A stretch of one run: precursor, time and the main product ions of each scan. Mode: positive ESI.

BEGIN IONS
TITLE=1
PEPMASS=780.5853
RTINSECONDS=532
780.591 999
173.151 172
778.684 168
283.259 153
365.135 141
115.111 132
117.088 120
777.565 99
325.269 85
366.143 79
175.136 72
231.199 72
269.727 72
284.263 72
END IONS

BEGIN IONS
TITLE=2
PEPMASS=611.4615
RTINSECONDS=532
423.359 999
424.366 391
173.152 216
243.172 210
185.133 196
149.096 193
177.090 184
149.132 172
411.361 172
214.153 169
121.100 160
231.196 154
107.085 148
529.416 148
END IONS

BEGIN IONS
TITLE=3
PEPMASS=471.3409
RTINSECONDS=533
175.014 999
471.340 379
315.172 180
455.326 169
176.018 138
141.165 132
193.025 90
195.096 78
271.286 78
316.168 78
157.119 75
173.125 72
451.369 69
157.002 66
END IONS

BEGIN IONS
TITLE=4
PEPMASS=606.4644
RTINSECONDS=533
606.467 999
597.952 197
598.454 127
173.152 117
598.959 74
115.112 67
298.739 59
214.150 54
117.091 51
529.406 51
600.431 49
115.075 47
365.132 45
175.131 42
END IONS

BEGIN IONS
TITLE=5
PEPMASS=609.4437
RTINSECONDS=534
609.446 999
606.967 820
606.467 763
607.471 497
597.951 305
598.454 232
173.154 225
115.109 195
423.361 158
600.427 150
598.957 122
177.090 95
298.743 93
231.192 89
END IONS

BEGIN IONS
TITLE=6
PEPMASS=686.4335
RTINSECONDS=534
686.435 999
650.554 163
326.164 131
307.261 127
94.076 115
666.630 115
309.271 103
327.073 103
407.380 103
437.292 103
138.135 100
179.074 100
236.167 100
246.224 96
END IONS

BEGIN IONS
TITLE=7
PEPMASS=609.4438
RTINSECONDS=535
609.446 999
606.967 657
606.466 561
607.471 412
597.951 283
600.432 245
173.151 221
598.453 193
115.110 147
231.194 128
117.090 103
599.458 96
529.410 95
600.932 92
END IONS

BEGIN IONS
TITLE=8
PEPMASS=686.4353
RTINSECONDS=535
686.436 999
385.148 129
249.146 103
666.459 103
247.213 94
650.567 94
288.244 85
291.205 85
684.633 85
177.113 82
150.138 79
279.123 76
684.529 76
168.105 73
END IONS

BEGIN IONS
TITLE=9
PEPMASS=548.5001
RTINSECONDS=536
548.506 999
310.272 336
280.262 300
266.245 224
324.290 199
546.402 190
239.230 168
294.275 148
545.393 145
546.480 123
109.101 120
241.220 120
107.084 118
159.114 115
END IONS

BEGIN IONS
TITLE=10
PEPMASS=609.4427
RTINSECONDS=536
609.448 999
606.968 666
606.467 629
607.468 336
597.953 195
598.454 183
173.152 152
115.112 107
231.192 100
273.178 88
598.956 88
601.432 85
243.173 81
117.089 79
END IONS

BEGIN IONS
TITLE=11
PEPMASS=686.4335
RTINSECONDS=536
686.437 999
666.463 142
243.192 80
385.146 75
665.467 70
683.593 68
328.085 67
403.248 65
683.476 59
498.284 55
442.217 52
441.208 51
121.071 47
360.249 42
END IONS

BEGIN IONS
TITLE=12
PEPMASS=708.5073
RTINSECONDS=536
663.450 999
439.202 801
708.510 755
365.133 750
383.137 577
664.453 422
327.076 394
495.267 259
366.141 216
384.140 178
440.208 170
665.453 170
496.259 132
307.115 119
END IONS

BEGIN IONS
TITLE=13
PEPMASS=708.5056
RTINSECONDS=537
663.453 999
439.202 912
708.515 719
365.134 604
383.139 426
327.075 355
495.263 316
664.458 261
440.202 215
366.133 188
384.142 174
251.041 148
328.082 136
665.454 134
END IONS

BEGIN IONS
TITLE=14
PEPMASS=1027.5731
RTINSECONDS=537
365.135 999
366.137 272
685.432 161
686.441 49
1027.574 42
1025.640 28
367.143 27
397.299 27
337.102 26
379.260 26
368.162 24
243.102 22
252.098 22
343.159 22
END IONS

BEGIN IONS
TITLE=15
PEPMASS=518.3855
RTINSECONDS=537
177.090 999
105.032 610
518.380 544
233.112 533
377.195 444
477.305 377
378.204 217
515.390 194
178.094 183
516.358 172
478.312 167
123.042 155
100.993 150
417.320 139
END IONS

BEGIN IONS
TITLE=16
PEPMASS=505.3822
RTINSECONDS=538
505.384 999
503.359 94
253.198 84
154.103 80
403.290 80
223.135 77
249.193 77
255.230 70
330.285 70
139.155 67
157.119 67
252.196 67
149.095 63
241.220 63
END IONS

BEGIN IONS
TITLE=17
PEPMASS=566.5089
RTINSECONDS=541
566.510 999
280.264 276
548.502 259
328.282 248
294.275 230
277.259 176
266.244 151
552.505 145
314.262 137
263.236 114
313.292 114
272.260 105
262.254 102
286.275 97
END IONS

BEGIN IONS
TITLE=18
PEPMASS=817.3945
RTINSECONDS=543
817.401 999
652.585 258
441.202 216
365.132 182
814.620 155
653.583 150
815.650 137
177.087 124
105.031 119
815.519 119
111.043 116
217.194 103
278.245 92
654.596 82
END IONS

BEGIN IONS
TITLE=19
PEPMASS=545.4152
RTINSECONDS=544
545.416 999
261.148 114
283.268 81
543.391 81
139.139 62
167.027 62
265.081 60
109.103 57
195.115 55
543.908 55
168.031 52
177.092 52
184.894 52
265.191 50
END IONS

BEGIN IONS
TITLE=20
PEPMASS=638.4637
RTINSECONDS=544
635.488 999
638.467 991
635.991 800
636.490 564
626.969 239
115.109 220
173.151 215
627.475 188
233.178 158
231.193 137
299.233 129
627.977 126
629.484 124
635.436 105
END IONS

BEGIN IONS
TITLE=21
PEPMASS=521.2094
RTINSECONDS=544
521.214 999
478.311 101
519.388 98
177.091 86
105.030 64
141.087 43
195.135 42
110.067 37
119.080 37
261.111 37
364.272 35
183.133 34
193.077 34
155.099 32
END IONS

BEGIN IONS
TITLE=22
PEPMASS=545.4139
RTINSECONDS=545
545.417 999
261.147 103
145.100 98
524.438 60
131.084 55
478.317 55
221.156 53
221.209 53
383.379 53
405.233 53
542.391 53
127.077 50
473.272 50
119.082 48
END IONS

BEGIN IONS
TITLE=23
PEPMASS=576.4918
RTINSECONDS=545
576.495 999
574.523 126
227.199 119
574.432 86
556.518 81
324.271 71
157.085 66
573.402 66
293.165 63
396.366 63
147.111 61
109.099 58
205.153 58
239.248 58
END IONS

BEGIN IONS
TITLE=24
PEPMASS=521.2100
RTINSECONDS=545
521.215 999
519.405 124
321.229 74
171.148 48
264.262 48
243.100 46
172.140 44
280.104 44
109.101 42
266.209 42
273.183 42
105.031 40
179.098 40
238.130 40
END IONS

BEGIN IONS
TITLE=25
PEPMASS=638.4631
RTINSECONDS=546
635.488 999
635.987 977
638.470 973
636.489 406
626.974 184
627.475 165
173.151 139
627.975 128
231.192 123
629.450 98
117.089 73
629.953 70
115.110 67
269.722 54
END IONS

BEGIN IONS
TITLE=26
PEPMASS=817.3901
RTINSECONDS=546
817.397 999
177.088 180
527.347 180
653.597 170
814.649 135
109.103 122
365.132 119
299.264 116
441.211 116
815.631 109
814.588 100
652.589 93
105.032 90
174.993 90
END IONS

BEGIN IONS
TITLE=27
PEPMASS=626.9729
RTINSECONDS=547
626.974 999
411.361 741
298.732 609
173.153 571
243.176 362
625.303 351
608.560 346
624.297 324
624.791 318
231.193 307
115.111 302
623.304 280
301.222 263
289.239 258
END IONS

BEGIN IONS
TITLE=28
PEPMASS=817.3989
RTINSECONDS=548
817.397 999
814.640 127
365.137 120
111.044 107
399.174 107
815.592 105
652.592 103
814.432 103
599.276 101
813.651 96
377.195 85
105.034 68
495.262 68
695.364 63
END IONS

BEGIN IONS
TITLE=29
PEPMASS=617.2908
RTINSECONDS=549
617.291 999
111.043 132
129.053 117
601.317 109
105.032 81
615.578 81
602.333 79
615.429 79
614.510 75
614.554 75
309.278 73
177.084 69
234.187 67
95.084 58
END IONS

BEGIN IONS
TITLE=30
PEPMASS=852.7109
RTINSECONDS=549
852.715 999
283.260 819
850.726 189
284.258 174
849.556 137
835.681 110
209.125 98
173.151 92
561.466 82
599.898 82
109.060 79
109.102 79
339.937 79
447.300 79
END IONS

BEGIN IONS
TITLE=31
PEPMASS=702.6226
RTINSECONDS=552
309.278 999
702.625 672
365.134 428
310.281 404
311.293 197
417.233 190
105.030 184
700.604 157
700.574 134
95.084 127
264.263 127
699.547 124
231.197 117
307.271 107
END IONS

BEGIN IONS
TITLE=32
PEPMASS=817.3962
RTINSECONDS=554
817.397 999
111.042 115
813.632 113
815.076 110
177.089 104
814.622 104
272.194 90
523.390 90
800.561 85
545.229 83
815.660 83
365.126 71
105.034 69
184.100 69
END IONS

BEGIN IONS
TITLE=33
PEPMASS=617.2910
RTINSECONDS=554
617.291 999
614.550 161
269.240 109
411.360 78
601.334 71
309.273 68
283.261 62
134.108 48
177.085 48
205.193 48
615.606 48
111.042 47
383.383 42
105.030 40
END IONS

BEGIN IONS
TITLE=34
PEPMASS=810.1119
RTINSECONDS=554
283.261 999
810.119 794
201.111 283
808.584 232
401.215 221
173.153 197
577.309 182
115.111 174
281.244 167
284.267 167
806.680 167
807.545 159
807.651 155
177.092 147
END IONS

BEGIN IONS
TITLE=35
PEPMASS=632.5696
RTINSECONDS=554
283.260 999
632.576 638
284.266 349
341.265 238
630.549 200
487.327 191
147.063 157
433.357 157
615.562 153
342.264 136
470.327 136
411.371 128
281.176 119
434.355 119
END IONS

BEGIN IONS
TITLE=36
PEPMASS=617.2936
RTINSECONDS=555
617.293 999
601.323 116
309.279 100
411.373 86
345.139 75
109.099 71
614.543 64
377.188 61
615.475 54
91.054 52
614.443 50
602.599 48
183.074 46
211.035 46
END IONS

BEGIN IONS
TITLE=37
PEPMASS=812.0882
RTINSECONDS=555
809.614 999
810.113 952
283.262 588
812.094 552
808.691 477
809.689 350
284.264 289
401.211 252
173.154 219
177.088 200
115.111 164
377.195 161
273.170 136
231.194 133
END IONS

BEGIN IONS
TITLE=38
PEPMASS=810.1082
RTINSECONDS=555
283.262 999
810.110 431
173.151 269
284.265 202
115.110 145
201.112 134
365.138 115
401.210 102
807.617 87
177.091 84
233.176 76
807.575 74
231.190 71
808.100 71
END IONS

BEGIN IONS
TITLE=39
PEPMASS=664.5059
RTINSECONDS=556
664.511 999
661.538 134
173.151 84
662.598 84
655.991 82
656.492 82
231.191 77
662.515 75
656.992 69
115.112 62
269.715 49
662.183 45
662.524 44
174.155 43
END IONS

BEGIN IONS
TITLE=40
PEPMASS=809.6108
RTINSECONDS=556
809.614 999
283.260 691
284.264 259
173.155 186
115.109 150
401.218 127
807.538 112
201.107 110
473.278 105
366.133 103
807.588 100
377.192 94
365.139 92
805.711 85
END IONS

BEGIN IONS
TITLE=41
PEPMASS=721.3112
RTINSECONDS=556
721.318 999
283.260 64
178.095 29
718.549 23
177.090 22
599.283 21
284.266 21
719.536 19
600.288 19
377.192 19
717.587 18
255.157 17
399.178 17
718.364 16
END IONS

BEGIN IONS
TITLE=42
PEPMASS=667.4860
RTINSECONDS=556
665.010 999
667.487 992
664.508 859
665.515 512
656.500 252
115.109 145
309.281 142
173.152 129
655.995 101
359.265 87
117.090 76
119.086 76
312.304 73
327.756 73
END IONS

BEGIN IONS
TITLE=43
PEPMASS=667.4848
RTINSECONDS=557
664.509 999
667.491 739
665.008 656
665.510 528
173.151 118
656.492 110
115.109 99
655.992 97
233.171 59
658.968 58
117.091 57
327.762 54
663.546 51
298.741 49
END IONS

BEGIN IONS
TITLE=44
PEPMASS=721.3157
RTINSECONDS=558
721.320 999
177.090 174
283.261 145
105.032 109
717.368 48
284.268 44
377.198 42
178.090 41
309.278 41
378.199 38
718.530 38
279.231 37
579.305 37
719.038 36
END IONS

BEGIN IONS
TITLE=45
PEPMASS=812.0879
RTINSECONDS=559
810.117 999
809.615 786
812.093 687
283.261 618
808.683 506
284.265 278
809.692 247
365.134 230
173.152 195
273.166 195
499.337 195
175.131 187
377.191 179
233.172 160
END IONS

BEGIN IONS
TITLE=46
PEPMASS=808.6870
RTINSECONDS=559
283.260 999
808.685 843
173.154 599
284.268 581
298.738 373
115.110 355
231.196 311
356.781 275
371.237 271
117.089 253
601.330 240
801.594 226
801.097 222
309.274 213
END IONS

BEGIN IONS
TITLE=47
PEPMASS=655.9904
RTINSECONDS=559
655.994 999
309.277 547
653.513 318
173.153 310
401.226 282
231.198 217
115.111 197
269.715 189
272.193 169
214.155 161
330.235 154
327.757 151
261.204 134
298.739 134
END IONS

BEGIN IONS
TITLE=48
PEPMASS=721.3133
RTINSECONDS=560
721.320 999
283.263 56
718.541 39
599.282 31
177.088 26
399.182 21
345.127 21
377.192 21
378.197 18
718.371 17
719.528 16
123.041 15
133.084 14
153.090 14
END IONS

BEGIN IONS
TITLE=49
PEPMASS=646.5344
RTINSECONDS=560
646.538 999
337.102 230
644.452 119
115.111 114
173.152 114
117.087 111
644.505 108
281.244 105
288.261 87
255.233 84
263.190 82
643.496 79
297.281 76
225.186 73
END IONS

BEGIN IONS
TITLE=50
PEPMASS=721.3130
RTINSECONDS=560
721.316 999
283.262 104
177.088 51
378.196 51
105.032 48
719.555 37
141.117 35
717.365 33
379.201 29
718.974 25
101.057 24
233.172 22
454.508 22
284.263 22
END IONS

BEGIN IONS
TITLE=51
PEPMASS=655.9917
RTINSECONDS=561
655.998 999
309.279 574
117.090 359
653.504 308
269.719 261
307.262 254
310.285 254
411.360 242
173.153 238
115.107 222
174.156 222
401.229 219
379.243 211
231.195 172
END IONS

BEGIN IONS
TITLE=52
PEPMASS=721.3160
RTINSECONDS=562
721.319 999
177.090 73
105.032 69
378.189 60
283.261 58
718.534 41
178.094 40
411.359 37
718.619 33
301.217 28
719.612 24
309.275 22
599.281 22
717.490 22
END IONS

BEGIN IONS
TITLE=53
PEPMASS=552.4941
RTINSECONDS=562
534.489 999
550.518 640
262.252 634
535.488 317
516.481 304
536.493 215
263.228 192
326.308 157
107.085 147
517.482 147
298.273 144
264.262 138
280.261 135
312.287 131
END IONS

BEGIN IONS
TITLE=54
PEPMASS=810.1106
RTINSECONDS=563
810.117 999
283.262 704
173.151 216
284.264 202
115.109 172
365.130 116
377.193 83
273.167 73
201.114 65
401.215 63
177.090 62
175.131 61
174.155 53
233.173 50
END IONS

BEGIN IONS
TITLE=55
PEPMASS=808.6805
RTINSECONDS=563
283.261 999
808.689 640
173.153 330
284.264 229
269.719 168
231.193 158
115.110 134
365.133 131
298.737 130
117.088 125
177.089 120
214.156 97
405.319 91
289.237 89
END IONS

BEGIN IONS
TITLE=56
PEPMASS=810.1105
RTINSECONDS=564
810.116 999
283.261 522
365.134 221
173.151 169
284.264 126
366.141 68
285.267 61
115.111 52
377.193 50
401.215 47
801.610 45
806.693 42
233.172 40
801.108 40
END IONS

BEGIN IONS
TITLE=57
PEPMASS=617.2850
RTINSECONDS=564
617.293 999
309.279 85
324.264 72
310.282 57
601.331 57
615.452 53
377.194 46
614.449 42
615.562 40
201.169 35
269.245 35
345.239 34
602.319 33
177.119 32
END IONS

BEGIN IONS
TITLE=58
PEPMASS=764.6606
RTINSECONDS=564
283.260 999
764.661 803
762.648 224
761.594 210
284.267 164
762.491 110
762.572 110
173.152 103
285.272 96
135.120 92
120.084 89
320.743 89
243.179 85
268.158 85
END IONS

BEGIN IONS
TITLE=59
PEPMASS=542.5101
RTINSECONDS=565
542.513 999
524.502 748
525.492 201
268.261 197
300.286 170
318.290 162
522.491 154
540.415 139
507.507 131
286.269 127
203.164 116
526.521 116
123.116 104
177.094 104
END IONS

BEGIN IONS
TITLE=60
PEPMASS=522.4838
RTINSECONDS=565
250.252 999
504.473 804
105.032 700
323.288 666
505.481 632
163.073 517
221.158 413
486.463 413
163.149 356
223.165 356
178.092 333
152.079 321
165.084 310
179.145 310
END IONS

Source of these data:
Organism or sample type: Homo sapiens
Instrument: maXis
Material: skin swab
Project: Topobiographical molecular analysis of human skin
